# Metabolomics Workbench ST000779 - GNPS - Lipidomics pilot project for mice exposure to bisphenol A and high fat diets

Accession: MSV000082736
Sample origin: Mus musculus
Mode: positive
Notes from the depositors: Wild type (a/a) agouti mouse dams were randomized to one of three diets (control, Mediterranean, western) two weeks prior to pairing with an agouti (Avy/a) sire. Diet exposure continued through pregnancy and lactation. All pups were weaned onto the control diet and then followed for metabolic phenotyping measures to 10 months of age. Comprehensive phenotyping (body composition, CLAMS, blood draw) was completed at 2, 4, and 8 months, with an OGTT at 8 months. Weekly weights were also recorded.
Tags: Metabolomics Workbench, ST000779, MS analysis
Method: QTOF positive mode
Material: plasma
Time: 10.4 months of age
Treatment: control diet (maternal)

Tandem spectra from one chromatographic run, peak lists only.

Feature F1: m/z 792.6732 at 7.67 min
m/z 184.073: 8; 185.076: 1; 496.403: 1; 514.410: 3; 598.176: 1; 602.589: 2; 639.570: 1; 641.586: 70; 723.497: 1; 780.585: 1; 782.603: 82; 792.663: 100

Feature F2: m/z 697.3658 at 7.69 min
m/z 582.545: 2; 601.519: 12; 619.531: 8; 639.488: 2; 641.512: 100; 641.591: 12; 697.365: 12

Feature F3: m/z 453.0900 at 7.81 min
m/z 217.018: 33; 259.065: 100; 453.094: 21

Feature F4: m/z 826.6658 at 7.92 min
m/z 184.073: 24; 185.077: 2; 186.078: 1; 621.482: 4; 641.585: 2; 643.599: 2; 659.601: 1; 663.570: 2; 745.486: 3; 761.542: 4; 767.597: 2; 782.573: 1; 784.600: 4; 792.668: 8; 800.483: 1; 800.653: 72; 802.035: 1; 804.576: 40; 804.666: 16; 826.667: 100

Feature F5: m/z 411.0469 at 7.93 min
m/z 195.037: 21; 217.019: 100; 371.053: 4; 411.048: 16

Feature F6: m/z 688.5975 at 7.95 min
m/z 239.236: 3; 257.249: 2; 265.253: 3; 267.269: 2; 297.257: 3; 313.274: 43; 315.269: 5; 337.275: 3; 339.289: 60; 341.305: 10; 387.310: 9; 389.305: 17; 391.317: 2; 401.195: 2; 415.343: 11; 577.519: 100; 579.534: 11; 595.530: 38; 653.569: 68; 671.562: 37; 688.596: 79

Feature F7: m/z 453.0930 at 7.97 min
m/z 210.177: 1; 217.018: 41; 258.255: 2; 259.065: 100; 453.093: 18

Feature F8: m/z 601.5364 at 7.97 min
m/z 195.031: 1; 217.018: 22; 259.065: 82; 289.279: 2; 313.275: 2; 319.282: 2; 339.292: 3; 345.305: 2; 453.094: 10; 453.113: 3; 453.185: 1; 453.293: 1; 601.539: 100

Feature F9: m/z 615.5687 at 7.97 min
m/z 217.017: 9; 239.237: 1; 259.066: 27; 265.253: 1; 289.269: 3; 313.276: 7; 314.277: 11; 315.281: 11; 316.281: 6; 319.286: 2; 339.290: 6; 340.295: 8; 341.296: 13; 342.299: 7; 345.294: 2; 384.316: 1; 416.261: 1; 421.239: 1; 452.959: 1; 453.096: 4; 578.520: 4; 579.543: 2; 580.530: 43; 598.533: 5; 599.614: 2; 601.427: 2; 601.537: 100; 615.566: 14

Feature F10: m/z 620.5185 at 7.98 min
m/z 217.021: 3; 236.237: 2; 259.065: 12; 264.271: 7; 313.275: 6; 314.277: 10; 315.279: 12; 316.283: 5; 339.290: 5; 340.292: 7; 340.316: 1; 341.297: 16; 342.299: 7; 345.302: 1; 407.187: 1; 421.231: 2; 453.093: 5; 578.536: 2; 579.520: 3; 579.552: 1; 580.531: 61; 598.542: 4; 601.538: 76; 602.540: 4; 602.585: 12; 615.181: 3; 615.210: 1; 615.237: 1; 615.295: 1; 615.419: 1; 615.475: 3; 615.525: 4; 615.562: 12; 615.588: 4; 618.546: 2; 620.523: 100

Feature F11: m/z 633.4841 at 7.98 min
m/z 236.239: 2; 259.065: 3; 259.081: 1; 264.268: 5; 313.274: 2; 314.280: 5; 315.280: 6; 316.286: 3; 321.214: 3; 339.218: 1; 339.294: 3; 340.295: 4; 341.297: 6; 342.300: 3; 453.094: 2; 498.169: 1; 555.151: 1; 555.258: 2; 578.525: 1; 579.526: 3; 580.475: 2; 580.527: 25; 601.537: 28; 601.583: 2; 602.593: 10; 615.152: 3; 615.480: 1; 615.567: 7; 615.597: 1; 616.173: 1; 619.494: 2; 619.519: 2; 620.344: 1; 620.522: 85; 620.604: 2; 633.488: 100

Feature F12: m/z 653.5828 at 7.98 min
m/z 59.064: 12; 264.271: 1; 313.275: 4; 314.285: 3; 315.279: 3; 316.291: 2; 321.209: 2; 339.221: 1; 339.285: 1; 340.287: 2; 341.302: 6; 342.313: 2; 356.329: 1; 439.041: 1; 453.097: 1; 459.117: 1; 503.143: 1; 579.518: 4; 580.532: 19; 598.543: 3; 601.541: 22; 602.587: 8; 615.572: 9; 616.178: 2; 619.518: 3; 620.277: 1; 620.423: 3; 620.524: 63; 620.595: 2; 633.168: 2; 633.187: 2; 633.357: 1; 633.485: 100; 633.554: 1; 633.616: 3; 653.575: 39

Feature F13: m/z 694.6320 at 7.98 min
m/z 100.113: 4; 253.253: 2; 313.273: 2; 315.279: 2; 321.209: 3; 322.214: 2; 327.289: 1; 339.219: 2; 340.229: 1; 341.303: 2; 342.297: 2; 355.287: 1; 378.249: 1; 380.293: 1; 407.256: 4; 453.077: 1; 576.514: 1; 579.536: 100; 580.526: 9; 580.578: 1; 601.535: 10; 602.588: 5; 615.565: 4; 620.523: 27; 633.180: 2; 633.484: 51; 633.542: 1; 633.594: 2; 634.479: 9; 635.636: 2; 653.475: 2; 653.573: 25; 653.637: 2; 677.526: 2; 692.358: 3; 694.637: 13

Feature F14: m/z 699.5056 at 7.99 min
m/z 253.252: 1; 313.277: 1; 315.289: 1; 321.209: 1; 322.219: 1; 339.220: 1; 395.250: 1; 407.254: 1; 579.535: 81; 580.526: 2; 601.525: 8; 617.508: 24; 620.528: 11; 633.487: 20; 634.482: 7; 639.169: 2; 639.486: 1; 653.581: 11; 657.173: 2; 694.560: 100; 694.635: 7

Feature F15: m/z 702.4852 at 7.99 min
m/z 253.251: 1; 301.213: 3; 321.223: 3; 447.252: 2; 579.536: 85; 579.577: 2; 580.520: 3; 580.550: 2; 601.525: 20; 615.548: 3; 617.455: 4; 617.511: 87; 620.523: 11; 633.446: 1; 633.480: 16; 633.510: 5; 634.455: 1; 634.483: 8; 634.499: 1; 640.478: 2; 644.537: 1; 653.543: 2; 653.573: 8; 653.616: 3; 657.173: 6; 692.365: 2; 692.393: 5; 694.457: 2; 694.567: 100; 694.645: 8; 699.197: 2; 699.223: 3; 699.344: 1; 699.497: 65; 699.558: 1; 702.487: 23

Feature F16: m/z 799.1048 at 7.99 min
m/z 217.018: 60; 341.306: 2; 393.037: 3; 409.757: 1; 411.048: 100; 411.345: 1; 579.537: 13; 587.053: 19; 601.523: 2; 605.074: 35; 617.515: 18; 618.620: 2; 620.522: 2; 633.491: 3; 634.481: 1; 653.582: 1; 657.175: 1; 677.607: 13; 694.561: 14; 695.648: 1; 699.496: 10; 699.601: 1; 702.488: 6; 712.286: 1; 712.642: 4; 780.669: 3; 781.085: 6; 799.106: 16

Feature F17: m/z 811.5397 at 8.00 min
m/z 184.074: 25; 185.077: 4; 217.018: 92; 262.253: 2; 263.256: 1; 264.266: 1; 341.305: 1; 393.033: 1; 411.048: 69; 429.044: 2; 558.166: 4; 579.535: 4; 587.055: 16; 601.529: 2; 605.074: 22; 613.613: 2; 615.223: 1; 616.176: 13; 617.183: 69; 617.514: 100; 618.007: 3; 628.541: 1; 631.625: 6; 668.616: 1; 670.620: 6; 677.607: 7; 694.557: 8; 699.504: 6; 702.490: 4; 712.653: 1; 781.080: 6; 793.682: 11; 798.633: 1; 799.107: 10; 809.060: 1; 809.106: 2

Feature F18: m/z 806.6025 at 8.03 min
m/z 184.074: 4; 387.289: 11; 420.325: 5; 623.501: 1; 643.527: 80; 665.589: 5; 721.479: 1; 743.463: 1; 747.492: 1; 763.558: 4; 806.598: 100

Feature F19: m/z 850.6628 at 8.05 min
m/z 184.074: 12; 387.291: 2; 420.324: 1; 643.528: 1; 665.587: 1; 667.615: 1; 743.462: 1; 763.560: 1; 791.610: 2; 806.450: 1; 806.592: 24; 847.985: 1; 850.670: 100

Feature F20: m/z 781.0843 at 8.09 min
m/z 250.254: 4; 252.269: 6; 264.269: 78; 282.280: 6; 354.373: 3; 355.070: 3; 359.030: 5; 429.045: 4; 429.089: 11; 484.946: 3; 587.052: 100; 588.609: 4; 600.609: 34; 602.625: 12; 618.618: 14; 684.202: 72; 745.633: 3; 778.204: 6; 781.081: 36

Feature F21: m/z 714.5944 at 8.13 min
m/z 145.100: 1; 149.133: 1; 159.116: 1; 171.117: 1; 173.132: 1; 177.164: 1; 203.178: 1; 217.194: 1; 229.196: 1; 243.213: 2; 247.243: 1; 255.209: 1; 257.227: 2; 265.253: 1; 299.258: 2; 313.274: 3; 323.275: 6; 327.290: 2; 337.273: 1; 339.290: 56; 341.287: 11; 369.353: 1; 413.328: 1; 415.322: 21; 563.735: 1; 565.520: 50; 583.530: 1; 600.559: 5; 605.544: 1; 654.134: 1; 672.137: 2; 679.567: 15; 697.579: 41; 712.343: 1; 714.604: 100

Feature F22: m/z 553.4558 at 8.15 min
m/z 149.059: 5; 163.112: 2; 167.070: 3; 205.121: 2; 219.177: 2; 305.141: 1; 306.142: 1; 419.352: 65; 433.013: 1; 446.023: 2; 448.987: 1; 475.416: 73; 493.037: 1; 531.476: 7; 535.521: 1; 548.322: 1; 548.371: 1; 548.504: 44; 548.556: 1; 551.719: 1; 553.458: 100

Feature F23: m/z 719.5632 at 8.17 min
m/z 195.035: 2; 319.196: 1; 341.316: 1; 381.285: 1; 419.351: 2; 475.418: 3; 548.501: 2; 553.460: 15; 553.499: 2; 651.642: 4; 659.492: 4; 669.171: 1; 669.421: 2; 669.542: 95; 669.615: 36; 719.560: 100

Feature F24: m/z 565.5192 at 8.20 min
m/z 195.036: 19; 268.950: 2; 295.003: 1; 310.997: 4; 329.007: 10; 353.043: 2; 371.055: 76; 563.734: 1; 565.519: 100

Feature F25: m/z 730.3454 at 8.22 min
m/z 184.077: 1; 195.035: 8; 268.947: 2; 295.002: 1; 310.996: 3; 329.007: 6; 353.041: 2; 371.054: 42; 565.086: 3; 565.518: 70; 589.583: 1; 645.525: 1; 670.009: 1; 688.128: 1; 712.611: 1; 730.354: 100

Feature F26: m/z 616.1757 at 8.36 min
m/z 313.274: 11; 314.278: 9; 315.279: 2; 341.306: 11; 342.309: 11; 343.312: 3; 557.165: 3; 579.536: 35; 580.539: 100; 581.543: 68; 616.177: 22

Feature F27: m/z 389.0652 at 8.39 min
m/z 116.969: 14; 134.979: 4; 152.989: 3; 195.036: 100; 268.950: 1; 310.996: 2; 329.008: 4; 371.055: 30; 389.065: 8

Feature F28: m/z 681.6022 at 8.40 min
m/z 264.271: 1; 265.272: 2; 267.267: 3; 282.281: 1; 283.287: 2; 300.291: 2; 301.295: 2; 318.303: 1; 319.305: 1; 341.240: 1; 341.306: 14; 354.371: 1; 397.335: 2; 415.343: 1; 603.553: 47; 619.622: 3; 619.648: 1; 633.494: 1; 635.501: 73; 637.633: 27; 654.638: 1; 655.497: 1; 655.642: 70; 663.644: 1; 664.468: 1; 679.463: 2; 681.603: 100

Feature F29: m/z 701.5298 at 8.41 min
m/z 295.191: 2; 296.199: 2; 301.213: 1; 313.205: 3; 314.209: 4; 323.227: 3; 324.227: 3; 329.241: 2; 341.235: 6; 341.308: 4; 342.238: 7; 359.246: 1; 380.252: 1; 398.265: 1; 581.547: 5; 603.553: 6; 619.527: 100; 635.495: 12; 636.495: 29; 637.629: 3; 641.513: 9; 655.597: 1; 655.641: 9; 681.600: 23; 681.662: 1; 683.604: 1; 696.520: 65; 696.647: 12; 701.531: 47

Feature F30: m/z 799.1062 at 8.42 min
m/z 184.074: 11; 217.018: 55; 393.033: 3; 411.048: 100; 587.059: 7; 605.076: 37; 619.528: 1; 645.620: 7; 721.595: 29; 758.572: 16; 786.602: 71; 799.106: 17

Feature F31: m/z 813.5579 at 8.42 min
m/z 184.073: 5; 217.018: 100; 393.037: 1; 411.047: 43; 587.061: 3; 605.075: 13; 619.528: 84; 645.619: 2; 672.638: 2; 721.593: 7; 758.568: 4; 786.597: 21; 798.634: 2; 799.103: 7; 813.559: 96

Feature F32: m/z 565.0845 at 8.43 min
m/z 195.036: 26; 257.250: 1; 268.949: 2; 294.999: 1; 310.997: 5; 313.275: 46; 329.008: 12; 353.043: 3; 371.055: 100; 565.083: 7

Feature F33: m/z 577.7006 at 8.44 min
m/z 195.036: 37; 252.960: 1; 268.952: 4; 295.002: 1; 310.997: 7; 313.274: 14; 329.006: 18; 353.045: 5; 369.886: 1; 371.055: 100; 565.081: 7

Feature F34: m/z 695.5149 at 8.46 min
m/z 295.195: 6; 313.206: 6; 323.226: 9; 341.237: 9; 369.230: 2; 379.251: 2; 397.261: 2; 579.475: 2; 579.539: 1; 580.538: 30; 635.492: 33; 636.626: 3; 644.600: 1; 645.544: 100; 654.641: 9; 695.514: 99

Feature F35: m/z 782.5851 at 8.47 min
m/z 184.073: 19; 295.197: 2; 313.206: 7; 323.225: 4; 331.219: 1; 341.236: 12; 359.247: 1; 369.228: 1; 379.255: 2; 397.262: 1; 579.473: 1; 579.537: 2; 580.537: 26; 588.058: 1; 599.499: 1; 635.494: 33; 645.545: 30; 654.650: 2; 695.511: 100; 722.485: 1; 723.498: 2

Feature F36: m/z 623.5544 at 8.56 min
m/z 195.038: 1; 265.252: 3; 285.280: 1; 339.289: 13; 341.306: 32; 371.058: 2; 605.549: 100; 606.640: 2; 623.558: 22

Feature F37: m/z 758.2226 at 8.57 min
m/z 147.066: 1; 149.044: 1; 184.073: 3; 207.032: 1; 221.084: 2; 225.043: 1; 239.094: 1; 281.051: 7; 295.105: 1; 299.062: 9; 339.290: 1; 341.019: 3; 341.305: 2; 344.977: 1; 355.070: 5; 359.029: 4; 415.036: 5; 429.089: 8; 475.006: 1; 503.108: 12; 605.551: 7; 623.557: 1; 741.199: 1; 755.825: 1; 758.223: 100

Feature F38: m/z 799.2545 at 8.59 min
m/z 217.018: 53; 393.035: 3; 411.047: 100; 429.046: 1; 587.055: 15; 605.074: 39; 717.492: 1; 758.222: 2; 777.622: 37; 781.084: 7; 799.251: 6

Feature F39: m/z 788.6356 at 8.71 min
m/z 184.073: 19; 185.077: 2; 603.533: 1; 618.620: 5; 647.635: 44; 658.510: 2; 658.611: 100; 786.135: 1

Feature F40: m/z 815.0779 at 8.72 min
m/z 184.073: 4; 324.908: 2; 342.918: 2; 427.012: 27; 445.023: 31; 518.938: 2; 560.982: 1; 603.031: 100; 621.042: 100; 647.635: 9; 658.613: 3; 673.653: 5; 788.622: 34; 797.062: 78; 815.073: 56
